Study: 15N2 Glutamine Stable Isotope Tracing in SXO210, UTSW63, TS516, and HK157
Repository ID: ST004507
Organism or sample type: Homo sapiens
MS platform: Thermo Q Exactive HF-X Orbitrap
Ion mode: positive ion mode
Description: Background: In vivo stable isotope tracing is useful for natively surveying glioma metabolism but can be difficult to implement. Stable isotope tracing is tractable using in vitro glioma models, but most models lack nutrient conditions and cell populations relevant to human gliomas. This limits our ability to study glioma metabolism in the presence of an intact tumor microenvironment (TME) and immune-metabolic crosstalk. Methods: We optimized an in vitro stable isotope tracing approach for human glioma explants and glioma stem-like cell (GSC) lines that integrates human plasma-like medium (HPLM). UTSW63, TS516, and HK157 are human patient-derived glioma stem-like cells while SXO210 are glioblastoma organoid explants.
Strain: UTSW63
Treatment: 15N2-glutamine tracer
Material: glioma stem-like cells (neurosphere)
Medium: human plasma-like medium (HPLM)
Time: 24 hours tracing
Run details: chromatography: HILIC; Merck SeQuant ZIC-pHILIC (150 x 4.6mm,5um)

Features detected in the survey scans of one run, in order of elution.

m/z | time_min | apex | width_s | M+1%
196.877 | 11.47 | 2.7e4 | 46 | -
233.967 | 11.47 | 2.5e4 | 33 | -
189.159 | 11.49 | 1.3e5 | 15 | -
523.996 | 11.49 | 9.4e4 | 18 | -
294.876 | 11.49 | 4.3e4 | 28 | -
84.063 | 11.49 | 2.7e4 | 20 | -
303.902 | 11.49 | 2.4e4 | 29 | -
454.867 | 11.49 | 2.4e4 | 16 | -
139.987 | 11.51 | 3.3e4 | 79 | -
406.004 | 11.51 | 3.0e4 | 9 | -
270.953 | 11.51 | 2.4e4 | 27 | -
369.248 | 11.53 | 4.3e4 | 23 | -
224.127 | 11.53 | 2.0e4 | 13 | -
72.081 | 11.55 | 6.0e4 | 21 | -
90.074 | 11.55 | 5.1e4 | 27 | -
618.994 | 11.55 | 4.4e4 | 9 | -
640.976 | 11.55 | 3.8e4 | 12 | -
138.066 | 11.55 | 2.2e4 | 21 | -
405.007 | 11.57 | 2.3e5 | 11 | -
603.020 | 11.57 | 1.0e5 | 11 | -
625.002 | 11.57 | 6.6e4 | 11 | -
97.028 | 11.57 | 6.5e4 | 11 | -
164.091 | 11.57 | 3.3e4 | 16 | -
143.106 | 11.57 | 2.3e4 | 22 | -
172.096 | 11.57 | 1.9e4 | 11 | -
426.989 | 11.59 | 3.4e4 | 15 | -
598.065 | 11.59 | 3.4e4 | 14 | -
290.268 | 11.59 | 3.3e4 | 13 | -
166.086 | 11.59 | 2.9e4 | 51 | -
235.079 | 11.59 | 2.8e4 | 16 | -
171.137 | 11.59 | 2.5e4 | 36 | -
134.081 | 11.59 | 2.2e4 | 26 | -
306.857 | 11.59 | 2.0e4 | 35 | -
216.978 | 11.59 | 1.9e4 | 18 | -
157.097 | 11.59 | 1.9e4 | 78 | -
185.128 | 11.61 | 3.3e4 | 22 | -
662.957 | 11.61 | 2.6e4 | 6 | -
178.880 | 11.61 | 2.5e4 | 8 | -
220.925 | 11.63 | 3.7e4 | 23 | -
76.075 | 11.63 | 3.5e4 | 26 | -
360.863 | 11.63 | 3.4e4 | 51 | -
206.066 | 11.63 | 3.2e4 | 76 | -
338.340 | 11.63 | 2.9e4 | 53 | -
292.935 | 11.63 | 2.6e4 | 9 | -
118.088 | 11.63 | 2.5e4 | 7 | -
529.983 | 11.63 | 2.2e4 | 23 | -
202.068 | 11.65 | 3.7e4 | 16 | -
85.050 | 11.65 | 2.9e4 | 19 | -
545.965 | 11.65 | 2.9e4 | 21 | -
341.002 | 11.65 | 2.6e4 | 14 | -
139.050 | 11.67 | 3.2e4 | 27 | -
115.094 | 11.67 | 3.1e4 | 226 | -
226.903 | 11.67 | 1.9e4 | 9 | -
127.086 | 11.67 | 1.9e4 | 12 | -
141.065 | 11.69 | 2.8e4 | 34 | -
245.070 | 11.69 | 1.8e4 | 12 | -
90.074 | 11.71 | 3.6e4 | 8 | -
107.966 | 11.71 | 2.9e4 | 70 | -
197.052 | 11.71 | 2.2e4 | 11 | -
129.102 | 11.71 | 1.9e4 | 15 | -
419.313 | 11.72 | 4.0e4 | 13 | -
262.863 | 11.72 | 2.9e4 | 12 | -
124.058 | 11.72 | 2.4e4 | 46 | -
115.050 | 11.72 | 2.0e4 | 12 | -
115.086 | 11.74 | 1.3e5 | 20 | -
90.074 | 11.74 | 3.7e4 | 7 | -
234.909 | 11.74 | 2.7e4 | 11 | -
328.160 | 11.74 | 2.6e4 | 18 | -
110.060 | 11.74 | 2.6e4 | 30 | -
222.087 | 11.74 | 1.9e4 | 12 | -
112.112 | 11.76 | 3.2e4 | 19 | -
164.091 | 11.76 | 3.0e4 | 28 | -
80.954 | 11.76 | 2.7e4 | 43 | -
706.767 | 11.76 | 2.4e4 | 34 | -
135.101 | 11.76 | 2.4e4 | 16 | -
313.112 | 11.76 | 2.2e4 | 42 | -
122.073 | 11.76 | 2.2e4 | 28 | -
136.061 | 11.78 | 2.0e5 | 77 | -
104.992 | 11.78 | 1.5e5 | 119 | -
449.112 | 11.78 | 3.0e4 | 26 | -
228.195 | 11.78 | 2.9e4 | 78 | -
316.858 | 11.78 | 2.7e4 | 14 | -
132.084 | 11.78 | 2.6e4 | 43 | -
247.003 | 11.78 | 2.6e4 | 57 | -
128.081 | 11.78 | 1.9e4 | 7 | -
187.126 | 11.80 | 4.7e4 | 76 | -
322.076 | 11.80 | 3.3e4 | 60 | -
246.889 | 11.80 | 2.6e4 | 14 | -
122.088 | 11.80 | 2.5e4 | 50 | -
82.026 | 11.82 | 2.7e4 | 14 | -
240.995 | 11.82 | 2.6e4 | 15 | -
116.107 | 11.82 | 2.5e4 | 23 | -
143.106 | 11.82 | 2.4e4 | 22 | -
201.071 | 11.82 | 2.4e4 | 32 | -
276.195 | 11.82 | 2.4e4 | 19 | -
476.795 | 11.82 | 2.1e4 | 20 | -
332.047 | 11.84 | 4.1e4 | 16 | -
105.042 | 11.84 | 3.2e4 | 71 | -
185.050 | 11.84 | 3.0e4 | 69 | -
134.117 | 11.84 | 2.9e4 | 57 | -
178.035 | 11.84 | 2.3e4 | 6 | -
145.007 | 11.84 | 2.1e4 | 9 | -
252.971 | 11.84 | 2.0e4 | 18 | -
240.097 | 11.84 | 2.0e4 | 19 | -
628.379 | 11.84 | 1.9e4 | 16 | -
146.980 | 11.84 | 1.9e4 | 18 | -
218.936 | 11.88 | 2.5e4 | 19 | -
156.113 | 11.88 | 1.9e4 | 14 | -
404.175 | 11.90 | 3.0e4 | 36 | -
142.034 | 11.90 | 3.0e4 | 15 | -
134.100 | 11.90 | 2.7e4 | 20 | -
138.055 | 11.90 | 2.5e4 | 11 | -
185.058 | 11.90 | 2.5e4 | 8 | -
210.121 | 11.90 | 2.4e4 | 16 | -
139.050 | 11.90 | 2.2e4 | 6 | -
455.813 | 11.90 | 2.1e4 | 13 | -
148.096 | 11.90 | 1.9e4 | 18 | -
236.898 | 11.90 | 1.9e4 | 12 | -
149.059 | 11.92 | 3.0e4 | 50 | -
194.102 | 11.92 | 2.5e4 | 22 | -
245.070 | 11.92 | 1.9e4 | 9 | -
477.872 | 11.94 | 3.1e4 | 29 | -
114.892 | 11.94 | 2.8e4 | 8 | -
107.085 | 11.94 | 2.7e4 | 58 | -
518.898 | 11.94 | 1.9e4 | 9 | -
234.909 | 11.94 | 1.9e4 | 11 | -
195.087 | 11.94 | 1.9e4 | 14 | -
200.893 | 11.96 | 4.4e4 | 61 | -
178.986 | 11.96 | 4.3e4 | 8 | -
165.050 | 11.98 | 2.2e5 | 214 | -
278.902 | 11.98 | 5.0e4 | 98 | -
84.063 | 11.98 | 3.3e4 | 23 | -
222.087 | 11.98 | 2.5e4 | 18 | -
156.990 | 12.00 | 3.7e4 | 11 | -
123.079 | 12.00 | 2.4e4 | 25 | -
120.966 | 12.00 | 2.4e4 | 15 | -
300.860 | 12.00 | 2.4e4 | 47 | -
292.934 | 12.00 | 2.2e4 | 13 | -
239.148 | 12.00 | 2.0e4 | 18 | -
432.886 | 12.00 | 2.0e4 | 14 | -
105.042 | 12.02 | 3.8e4 | 11 | -
558.787 | 12.02 | 3.5e4 | 30 | -
454.876 | 12.02 | 3.2e4 | 33 | -
449.112 | 12.02 | 2.8e4 | 33 | -
445.134 | 12.02 | 2.2e4 | 8 | -
552.832 | 12.02 | 2.0e4 | 18 | -
88.112 | 12.04 | 5.5e4 | 204 | -
290.268 | 12.04 | 3.7e4 | 23 | -
112.075 | 12.04 | 2.9e4 | 28 | -
352.936 | 12.04 | 2.3e4 | 14 | -
184.888 | 12.06 | 3.4e4 | 29 | -
512.783 | 12.06 | 2.6e4 | 20 | -
124.058 | 12.06 | 2.6e4 | 8 | -
420.922 | 12.06 | 1.9e4 | 5 | -
90.074 | 12.08 | 5.2e4 | 23 | -
276.194 | 12.08 | 2.3e4 | 13 | -
104.107 | 12.11 | 3.4e4 | 33 | -
178.880 | 12.11 | 3.2e4 | 39 | -
472.790 | 12.11 | 3.2e4 | 25 | -
299.060 | 12.11 | 3.1e4 | 30 | -
118.065 | 12.11 | 2.8e4 | 11 | -
456.817 | 12.11 | 2.7e4 | 18 | -
142.086 | 12.11 | 2.0e4 | 12 | -
383.042 | 12.11 | 2.0e4 | 7 | -
606.367 | 12.11 | 2.0e4 | 12 | -
536.858 | 12.11 | 1.9e4 | 21 | -
213.097 | 12.13 | 6.9e4 | 21 | -
162.906 | 12.13 | 6.4e4 | 25 | -
356.068 | 12.13 | 2.5e4 | 30 | -
239.105 | 12.13 | 2.0e4 | 9 | -
170.117 | 12.13 | 2.0e4 | 7 | -
85.076 | 12.13 | 1.9e4 | 27 | -
132.076 | 12.15 | 7.8e4 | 15 | -
233.967 | 12.15 | 3.2e4 | 14 | -
246.889 | 12.15 | 2.6e4 | 21 | -
85.051 | 12.15 | 2.5e4 | 7 | -
338.907 | 12.15 | 2.5e4 | 9 | -
122.106 | 12.17 | 5.8e4 | 54 | -
240.883 | 12.17 | 3.6e4 | 19 | -
201.071 | 12.17 | 2.9e4 | 14 | -
256.857 | 12.17 | 2.4e4 | 21 | -
184.144 | 12.17 | 2.2e4 | 29 | -
216.836 | 12.17 | 2.0e4 | 18 | -
200.862 | 12.19 | 6.7e4 | 27 | -
83.061 | 12.19 | 4.5e4 | 9 | -
315.066 | 12.19 | 2.5e4 | 36 | -
90.074 | 12.21 | 4.1e4 | 8 | -
145.007 | 12.21 | 1.9e4 | 6 | -
102.127 | 12.23 | 5.8e4 | 22 | -
94.045 | 12.23 | 3.8e4 | 65 | -
526.811 | 12.23 | 3.1e4 | 63 | -
118.065 | 12.25 | 3.5e4 | 18 | -
148.060 | 12.25 | 2.6e4 | 76 | -
165.991 | 12.25 | 2.5e4 | 16 | -
400.886 | 12.25 | 2.4e4 | 12 | -
105.070 | 12.25 | 2.0e4 | 22 | -
252.971 | 12.25 | 1.9e4 | 11 | -
207.158 | 12.27 | 4.0e4 | 48 | -
224.062 | 12.27 | 2.9e4 | 53 | -
250.037 | 12.27 | 2.5e4 | 14 | -
151.096 | 12.27 | 2.5e4 | 8 | -
269.017 | 12.27 | 2.0e4 | 12 | -
240.994 | 12.27 | 1.9e4 | 19 | -
545.997 | 12.27 | 1.9e4 | 8 | -
318.933 | 12.27 | 1.8e4 | 12 | -
230.957 | 12.27 | 1.8e4 | 16 | -
110.060 | 12.29 | 3.2e4 | 13 | -
148.096 | 12.29 | 1.9e4 | 27 | -
230.915 | 12.31 | 2.5e4 | 33 | -
85.076 | 12.31 | 2.4e4 | 12 | -
476.795 | 12.33 | 4.1e4 | 12 | -
194.102 | 12.33 | 2.8e4 | 14 | -
393.907 | 12.33 | 2.5e4 | 12 | -
122.078 | 12.35 | 3.8e4 | 15 | -
300.940 | 12.35 | 2.1e4 | 9 | -
204.097 | 12.37 | 2.1e4 | 16 | -
193.133 | 12.37 | 2.0e4 | 26 | -
456.811 | 12.37 | 2.0e4 | 7 | -
105.074 | 12.37 | 1.9e4 | 14 | -
139.050 | 12.39 | 3.0e4 | 27 | -
108.044 | 12.39 | 2.9e4 | 27 | -
455.813 | 12.41 | 2.8e4 | 25 | -
331.943 | 12.41 | 2.7e4 | 33 | -
80.954 | 12.41 | 2.6e4 | 9 | -
454.867 | 12.41 | 2.5e4 | 18 | -
706.767 | 12.43 | 2.8e4 | 14 | -
236.997 | 12.43 | 2.6e4 | 16 | -
122.074 | 12.43 | 2.6e4 | 12 | -
143.106 | 12.43 | 2.0e4 | 12 | -
313.175 | 12.43 | 1.9e4 | 12 | -
281.037 | 12.45 | 2.6e4 | 49 | -
83.049 | 12.45 | 2.4e4 | 9 | -
159.112 | 12.45 | 2.3e4 | 47 | -
262.863 | 12.46 | 2.6e4 | 15 | -
180.044 | 12.48 | 2.9e4 | 49 | -
300.860 | 12.48 | 2.4e4 | 19 | -
241.091 | 12.48 | 2.3e4 | 12 | -
141.065 | 12.48 | 2.3e4 | 39 | -
115.050 | 12.48 | 2.0e4 | 7 | -
171.131 | 12.50 | 2.4e4 | 16 | -
387.149 | 12.50 | 1.9e4 | 8 | -
119.089 | 12.52 | 8.0e4 | 84 | -
454.876 | 12.52 | 3.4e4 | 36 | -
160.096 | 12.52 | 3.2e4 | 35 | -
158.165 | 12.52 | 2.7e4 | 32 | -
316.954 | 12.52 | 2.4e4 | 20 | -
239.138 | 12.52 | 2.1e4 | 11 | -
157.097 | 12.54 | 2.7e4 | 20 | -
395.943 | 12.54 | 2.6e4 | 5 | -
370.120 | 12.54 | 2.3e4 | 57 | -
371.117 | 12.54 | 2.0e4 | 50 | -
151.115 | 12.54 | 2.0e4 | 12 | -
588.799 | 12.54 | 2.0e4 | 11 | -
220.925 | 12.56 | 3.2e4 | 15 | -
93.070 | 12.56 | 2.1e4 | 39 | -
74.097 | 12.58 | 8.8e4 | 15 | -
90.074 | 12.58 | 4.8e4 | 19 | -
526.811 | 12.58 | 3.8e4 | 12 | -
188.907 | 12.58 | 2.8e4 | 35 | -
138.135 | 12.58 | 2.7e4 | 19 | -
178.035 | 12.58 | 2.6e4 | 21 | -
826.714 | 12.58 | 2.0e4 | 14 | -
246.180 | 12.60 | 1.2e5 | 18 | -
542.813 | 12.60 | 2.8e4 | 36 | -
336.943 | 12.60 | 2.8e4 | 61 | -
328.160 | 12.60 | 2.4e4 | 8 | -
388.225 | 12.60 | 2.1e4 | 7 | -
274.943 | 12.60 | 2.0e4 | 13 | -
352.970 | 12.62 | 3.6e4 | 25 | -
250.037 | 12.62 | 2.7e4 | 7 | -
197.053 | 12.62 | 2.1e4 | 9 | -
164.091 | 12.64 | 5.0e4 | 41 | -
83.061 | 12.64 | 4.1e4 | 11 | -
139.050 | 12.64 | 3.2e4 | 27 | -
89.079 | 12.64 | 3.0e4 | 20 | -
124.085 | 12.64 | 3.0e4 | 35 | -
536.858 | 12.64 | 2.9e4 | 30 | -
205.068 | 12.64 | 2.9e4 | 36 | -
297.099 | 12.64 | 2.7e4 | 6 | -
121.101 | 12.64 | 2.2e4 | 33 | -
303.902 | 12.64 | 2.1e4 | 6 | -
276.907 | 12.64 | 2.0e4 | 19 | -
337.940 | 12.64 | 2.0e4 | 25 | -
149.059 | 12.66 | 3.0e4 | 48 | -
350.884 | 12.66 | 2.2e4 | 9 | -
454.856 | 12.66 | 2.1e4 | 12 | -
562.341 | 12.66 | 2.0e4 | 12 | -
432.084 | 12.68 | 3.8e4 | 21 | -
510.837 | 12.68 | 2.5e4 | 40 | -
275.923 | 12.68 | 2.5e4 | 14 | -
268.103 | 12.68 | 2.1e4 | 11 | -
269.017 | 12.70 | 3.1e4 | 12 | -
247.003 | 12.70 | 2.6e4 | 9 | -
410.003 | 12.70 | 2.4e4 | 9 | -
132.084 | 12.70 | 2.0e4 | 12 | -
473.900 | 12.70 | 1.9e4 | 12 | -
189.073 | 12.72 | 1.5e5 | 227 | -
114.055 | 12.72 | 6.5e4 | 93 | -
212.055 | 12.72 | 5.4e4 | 7 | -
113.070 | 12.72 | 5.0e4 | 16 | -
194.102 | 12.72 | 3.5e4 | 19 | -
425.977 | 12.72 | 3.4e4 | 9 | -
258.060 | 12.72 | 3.0e4 | 9 | -
195.087 | 12.72 | 2.8e4 | 40 | -
98.918 | 12.72 | 2.3e4 | 14 | -
223.000 | 12.72 | 2.1e4 | 9 | -
366.039 | 12.74 | 1.6e5 | 11 | -
210.079 | 12.74 | 1.6e5 | 153 | -
304.065 | 12.74 | 1.1e5 | 8 | -
382.013 | 12.74 | 1.1e5 | 12 | -
194.044 | 12.74 | 7.4e4 | 9 | -
205.047 | 12.74 | 7.0e4 | 58 | -
167.996 | 12.74 | 6.2e4 | 34 | -
276.070 | 12.74 | 6.1e4 | 7 | -
361.028 | 12.74 | 3.1e4 | 11 | -
412.887 | 12.74 | 3.0e4 | 81 | -
193.133 | 12.74 | 2.9e4 | 11 | -
476.795 | 12.74 | 2.7e4 | 32 | -
802.755 | 12.74 | 2.6e4 | 47 | -
356.891 | 12.74 | 2.3e4 | 7 | -
397.987 | 12.74 | 2.0e4 | 8 | -
114.073 | 12.76 | 2.2e5 | 367 | -
213.098 | 12.76 | 1.1e5 | 88 | -
345.054 | 12.76 | 8.7e4 | 11 | -
130.049 | 12.76 | 7.6e4 | 21 | -
403.995 | 12.76 | 6.7e4 | 9 | -
388.021 | 12.76 | 6.2e4 | 14 | -
104.107 | 12.76 | 2.8e4 | 26 | -
299.942 | 12.76 | 2.3e4 | 44 | -
98.975 | 12.76 | 1.8e4 | 11 | -
323.072 | 12.78 | 6.1e4 | 11 | -
464.003 | 12.78 | 5.5e4 | 12 | -
331.943 | 12.78 | 4.2e4 | 25 | -
195.122 | 12.78 | 4.1e4 | 19 | -
209.012 | 12.78 | 4.0e4 | 79 | -
224.062 | 12.78 | 3.6e4 | 27 | -
112.075 | 12.78 | 3.6e4 | 51 | -
153.981 | 12.78 | 3.5e4 | 55 | -
201.071 | 12.78 | 3.0e4 | 25 | -
356.068 | 12.78 | 2.3e4 | 20 | -
138.054 | 12.78 | 2.0e4 | 19 | -
84.063 | 12.78 | 1.9e4 | 16 | -
455.812 | 12.78 | 1.8e4 | 6 | -
136.061 | 12.80 | 1.7e5 | 29 | -
224.826 | 12.80 | 7.3e4 | 19 | -
545.996 | 12.80 | 2.9e4 | 18 | -
194.153 | 12.80 | 2.2e4 | 7 | -
82.026 | 12.80 | 2.0e4 | 16 | -
129.102 | 12.82 | 3.4e4 | 39 | -
127.050 | 12.82 | 2.7e4 | 13 | -
385.027 | 12.82 | 2.3e4 | 16 | -
148.096 | 12.82 | 2.2e4 | 7 | -
454.867 | 12.82 | 2.0e4 | 9 | -
108.044 | 12.82 | 1.9e4 | 8 | -
373.097 | 12.83 | 5.6e4 | 9 | -
300.860 | 12.83 | 2.7e4 | 53 | -
470.841 | 12.83 | 2.4e4 | 16 | -
204.097 | 12.85 | 2.9e4 | 14 | -
180.991 | 12.85 | 2.2e4 | 14 | -
110.071 | 12.85 | 2.2e4 | 9 | -
292.935 | 12.87 | 7.3e4 | 28 | -
157.133 | 12.87 | 4.0e4 | 57 | -
314.145 | 12.87 | 3.7e4 | 77 | -
307.017 | 12.87 | 3.1e4 | 15 | -
330.072 | 12.87 | 3.1e4 | 29 | -
171.131 | 12.87 | 3.0e4 | 21 | -
626.837 | 12.87 | 2.9e4 | 33 | -
383.043 | 12.87 | 1.9e4 | 7 | -
254.979 | 12.89 | 1.5e5 | 34 | -
191.076 | 12.89 | 4.5e4 | 9 | -
297.081 | 12.89 | 4.2e4 | 30 | -
139.987 | 12.89 | 3.4e4 | 6 | -
422.863 | 12.89 | 2.4e4 | 22 | -
93.070 | 12.89 | 2.0e4 | 9 | -
148.116 | 12.91 | 5.0e4 | 20 | -
432.886 | 12.91 | 3.0e4 | 29 | -
299.942 | 12.91 | 2.9e4 | 18 | -
156.918 | 12.91 | 1.9e4 | 8 | -
314.916 | 12.93 | 1.4e5 | 104 | -
120.065 | 12.93 | 3.5e4 | 51 | -
122.096 | 12.93 | 3.4e4 | 20 | -
610.863 | 12.93 | 2.9e4 | 14 | -
142.034 | 12.93 | 2.5e4 | 34 | -
153.090 | 12.93 | 2.2e4 | 7 | -
439.838 | 12.93 | 2.1e4 | 15 | -
276.961 | 12.95 | 1.0e5 | 23 | -
315.078 | 12.95 | 7.5e4 | 26 | -
122.078 | 12.95 | 7.0e4 | 16 | -
103.086 | 12.95 | 5.5e4 | 6 | -
159.112 | 12.95 | 3.7e4 | 39 | -
134.936 | 12.95 | 3.3e4 | 37 | -
122.089 | 12.95 | 2.6e4 | 39 | -
445.134 | 12.95 | 2.4e4 | 16 | -
438.883 | 12.95 | 2.2e4 | 15 | -
207.050 | 12.95 | 2.1e4 | 7 | -
120.023 | 12.95 | 1.8e4 | 11 | -
224.824 | 12.97 | 6.9e4 | 22 | -
376.899 | 12.97 | 5.0e4 | 14 | -
194.997 | 12.97 | 4.2e4 | 23 | -
122.073 | 12.97 | 3.3e4 | 32 | -
